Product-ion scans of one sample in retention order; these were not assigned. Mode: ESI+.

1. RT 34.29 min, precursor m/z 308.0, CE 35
265.8 2
307.7 100

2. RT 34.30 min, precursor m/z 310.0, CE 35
245.9 1
248.7 1
251.8 1
263.9 1
267.7 2
273.8 1
281.9 1
292.0 1
292.9 1
309.7 100

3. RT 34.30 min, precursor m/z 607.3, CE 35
607.0 100

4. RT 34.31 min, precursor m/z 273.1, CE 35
254.8 1
272.8 100

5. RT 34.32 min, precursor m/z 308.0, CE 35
265.7 2
307.7 100

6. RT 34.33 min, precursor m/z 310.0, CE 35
267.7 3
291.8 1
309.7 100

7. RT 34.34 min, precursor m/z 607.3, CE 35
607.1 100

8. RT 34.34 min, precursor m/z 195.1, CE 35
194.8 100

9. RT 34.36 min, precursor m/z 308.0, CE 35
265.7 2
307.7 100

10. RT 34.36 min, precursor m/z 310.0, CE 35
208.9 1
251.0 1
251.8 1
263.8 1
267.7 2
268.8 1
277.9 1
281.8 1
291.0 1
292.0 1
292.9 1
309.6 100

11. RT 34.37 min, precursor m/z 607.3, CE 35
607.1 100

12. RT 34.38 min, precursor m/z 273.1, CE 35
254.8 1
272.8 100

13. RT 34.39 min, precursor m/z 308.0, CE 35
243.8 1
261.9 1
265.7 2
266.9 1
272.1 1
279.8 1
283.9 1
289.8 1
290.8 1
307.6 100

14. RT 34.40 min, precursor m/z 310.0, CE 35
267.7 2
291.9 1
309.7 100

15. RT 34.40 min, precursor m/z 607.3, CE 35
607.0 100

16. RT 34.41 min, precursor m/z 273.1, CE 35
254.8 1
272.8 100

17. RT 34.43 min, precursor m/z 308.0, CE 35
243.9 1
248.8 1
261.9 1
265.6 2
266.8 1
279.8 1
287.3 1
290.0 1
290.9 1
307.6 100

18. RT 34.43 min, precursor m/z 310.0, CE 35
267.6 2
309.7 100

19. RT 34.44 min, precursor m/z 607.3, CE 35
607.0 100

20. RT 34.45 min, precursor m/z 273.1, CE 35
254.7 1
272.8 100

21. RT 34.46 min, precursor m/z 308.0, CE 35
265.6 2
307.7 100

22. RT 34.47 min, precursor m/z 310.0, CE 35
267.7 2
309.7 100

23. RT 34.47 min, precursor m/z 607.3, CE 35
395.2 1
607.1 100

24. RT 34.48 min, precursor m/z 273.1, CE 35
254.7 1
272.8 100

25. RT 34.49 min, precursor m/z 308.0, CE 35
265.7 2
307.7 100

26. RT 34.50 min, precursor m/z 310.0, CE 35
267.8 2
309.7 100

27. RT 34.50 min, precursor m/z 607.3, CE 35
607.1 100

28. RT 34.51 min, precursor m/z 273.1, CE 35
254.7 1
272.8 100

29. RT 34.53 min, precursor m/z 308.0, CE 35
265.7 2
307.7 100

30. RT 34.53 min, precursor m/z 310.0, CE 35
267.7 2
309.7 100

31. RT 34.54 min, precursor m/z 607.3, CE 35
396.2 1
607.1 100

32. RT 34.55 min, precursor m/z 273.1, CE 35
226.8 1
254.8 1
272.8 100

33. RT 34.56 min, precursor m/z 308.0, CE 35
265.7 2
307.7 100

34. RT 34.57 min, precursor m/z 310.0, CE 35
267.6 2
309.7 100

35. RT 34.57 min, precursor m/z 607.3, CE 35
607.0 100

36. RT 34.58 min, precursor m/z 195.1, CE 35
132.8 1
136.9 1
138.9 1
150.9 1
153.1 1
167.0 1
194.8 100

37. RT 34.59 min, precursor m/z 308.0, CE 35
220.0 1
243.8 1
247.7 1
265.7 2
271.2 1
271.8 1
272.7 1
279.8 1
289.8 1
290.7 1
307.7 100

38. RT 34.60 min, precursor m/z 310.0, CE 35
267.7 2
309.7 100

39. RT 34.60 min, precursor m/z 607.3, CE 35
607.0 100

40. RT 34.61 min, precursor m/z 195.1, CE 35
88.9 1
136.9 1
149.0 1
152.9 1
153.8 1
167.0 1
194.7 100

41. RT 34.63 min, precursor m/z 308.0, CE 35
265.7 2
307.7 100

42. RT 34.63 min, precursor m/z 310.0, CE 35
267.7 2
291.9 1
309.7 100

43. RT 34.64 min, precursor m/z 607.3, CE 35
607.0 100

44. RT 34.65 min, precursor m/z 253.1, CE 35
234.9 1
252.8 100

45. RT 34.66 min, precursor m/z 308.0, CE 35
239.8 1
243.9 1
250.0 1
263.3 1
265.6 2
279.7 1
289.8 1
290.8 1
299.1 1
307.7 100

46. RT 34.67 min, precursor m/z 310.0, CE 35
267.6 2
309.7 100

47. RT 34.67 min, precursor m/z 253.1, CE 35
234.8 1
252.8 100

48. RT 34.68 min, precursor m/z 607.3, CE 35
607.0 100

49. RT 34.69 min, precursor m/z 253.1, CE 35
234.8 1
252.8 100

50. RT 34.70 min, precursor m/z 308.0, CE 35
265.8 2
307.7 100

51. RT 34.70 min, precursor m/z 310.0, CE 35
203.8 1
211.8 1
241.8 1
245.9 1
250.0 1
250.8 1
264.8 1
267.7 2
268.8 1
281.7 1
283.0 1
290.9 1
291.9 1
292.7 1
309.7 100

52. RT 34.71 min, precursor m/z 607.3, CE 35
607.0 100

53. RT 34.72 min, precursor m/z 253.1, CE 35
252.8 100

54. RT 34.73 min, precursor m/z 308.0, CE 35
265.7 2
307.7 100

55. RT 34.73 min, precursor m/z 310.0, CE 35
267.7 2
291.9 1
309.7 100

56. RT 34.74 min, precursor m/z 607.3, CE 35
394.9 1
607.1 100

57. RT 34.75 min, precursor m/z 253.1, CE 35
252.8 100

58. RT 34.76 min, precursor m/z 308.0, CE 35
265.6 2
289.8 1
307.7 100

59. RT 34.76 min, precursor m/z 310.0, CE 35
267.8 2
268.8 1
273.9 1
281.7 1
291.3 1
292.0 1
292.8 1
309.7 100

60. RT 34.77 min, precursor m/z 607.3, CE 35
607.1 100

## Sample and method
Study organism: Solanum lycopersicum
Acquired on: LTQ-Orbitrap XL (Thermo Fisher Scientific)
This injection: ecotype: Micro-Tom; organism: Solanum lycopersicum; dev stage: stage 3 fruit; tissue: fruit; cultivar: Micro-Tom
Data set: Comparison of tomato fruit metabolites among fruit maturation
Accession: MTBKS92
